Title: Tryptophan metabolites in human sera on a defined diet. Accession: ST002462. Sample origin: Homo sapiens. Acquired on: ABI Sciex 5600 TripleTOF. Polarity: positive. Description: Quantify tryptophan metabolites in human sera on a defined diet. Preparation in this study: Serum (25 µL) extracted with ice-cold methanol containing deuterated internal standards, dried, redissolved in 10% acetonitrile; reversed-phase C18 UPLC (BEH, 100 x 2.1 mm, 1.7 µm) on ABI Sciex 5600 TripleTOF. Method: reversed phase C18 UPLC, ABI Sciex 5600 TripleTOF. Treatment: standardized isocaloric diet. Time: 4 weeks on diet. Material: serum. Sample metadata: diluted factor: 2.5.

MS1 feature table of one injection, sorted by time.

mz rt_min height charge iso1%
199.189 18.44 2.0e2 - -
111.126 18.44 1.8e2 - -
169.139 18.44 1.5e2 - -
417.369 18.44 4.9e1 - -
167.195 18.44 4.7e1 - -
93.229 18.44 3.7e1 - -
337.206 18.48 5.2e2 1 21
225.208 18.48 3.4e2 - -
211.191 18.48 3.4e2 - -
185.173 18.48 2.8e2 - -
197.174 18.48 2.7e2 - -
193.178 18.48 2.7e2 - -
207.196 18.48 2.4e2 - -
125.143 18.48 2.3e2 - -
171.155 18.48 2.3e2 - -
139.161 18.48 1.9e2 - -
97.109 18.48 1.5e2 - -
393.250 18.48 1.5e2 - -
181.177 18.48 1.4e2 - -
153.179 18.48 1.4e2 - -
189.182 18.48 1.4e2 - -
221.250 18.48 1.4e2 - -
163.164 18.48 1.2e2 - -
153.142 18.48 1.2e2 - -
161.147 18.48 1.0e2 - -
149.146 18.48 1.0e2 - -
151.126 18.48 9.5e1 - -
91.061 18.48 9.5e1 - -
139.124 18.48 8.2e1 - -
92.708 18.48 7.6e1 - -
129.102 18.48 7.2e1 - -
179.197 18.48 7.0e1 - -
398.387 18.48 6.0e1 - -
363.329 18.48 5.8e1 - -
137.144 18.52 4.4e1 - -
129.080 18.55 3.4e1 - -
264.298 18.59 5.3e2 - -
283.314 18.59 5.2e2 1 12
371.810 18.59 3.3e2 - -
467.428 18.59 2.5e2 - -
494.420 18.59 2.3e2 - -
380.297 18.59 2.2e2 2 64
383.345 18.59 2.2e2 - -
313.180 18.59 1.3e2 - -
406.297 18.59 1.3e2 - -
236.192 18.59 1.2e2 - -
249.214 18.59 1.2e2 - -
449.414 18.59 1.2e2 - -
236.262 18.59 1.2e2 - -
239.264 18.59 1.1e2 - -
232.204 18.59 9.4e1 - -
315.212 18.59 9.2e1 - -
251.153 18.59 8.6e1 - -
215.148 18.59 8.4e1 - -
301.175 18.59 8.2e1 - -
241.278 18.59 8.1e1 - -
229.170 18.59 7.9e1 - -
203.202 18.59 7.8e1 - -
315.793 18.59 7.7e1 - -
443.388 18.59 6.1e1 - -
158.168 18.59 3.9e1 - -
298.304 18.59 3.7e1 - -
55.008 18.63 3.4e1 - -
366.416 18.67 2.0e2 - -
395.433 18.67 1.3e2 - -
465.505 18.67 5.2e1 - -
296.293 18.67 3.8e1 - -
308.329 18.71 4.9e2 1 24
108.089 18.71 2.8e2 - -
407.795 18.71 1.1e2 - -
424.828 18.71 9.0e1 - -
227.226 18.71 4.1e1 - -
99.051 18.71 3.8e1 - -
149.108 18.71 3.5e1 - -
52.008 18.71 2.6e1 - -
112.965 18.71 2.4e1 - -
430.430 18.75 3.0e2 - -
393.342 18.75 1.9e2 - -
443.380 18.75 1.6e2 - -
496.400 18.75 1.4e2 - -
473.402 18.75 1.0e2 - -
275.192 18.75 9.7e1 - -
367.409 18.75 8.9e1 - -
297.278 18.75 7.5e1 - -
136.124 18.78 1.4e2 - -
123.110 18.78 1.2e2 - -
367.346 18.78 1.1e2 - -
385.376 18.78 8.3e1 - -
188.073 18.78 5.9e1 - -
264.271 18.78 5.8e1 - -
56.015 18.78 4.1e1 - -
102.136 18.78 2.9e1 - -
254.238 18.82 1.1e2 - -
341.346 18.82 4.0e1 - -
125.118 18.82 3.0e1 - -
423.821 18.86 5.1e1 - -
225.206 18.86 4.9e1 - -
158.978 18.86 4.5e1 - -
242.312 18.86 4.0e1 - -
221.177 18.90 9.1e1 - -
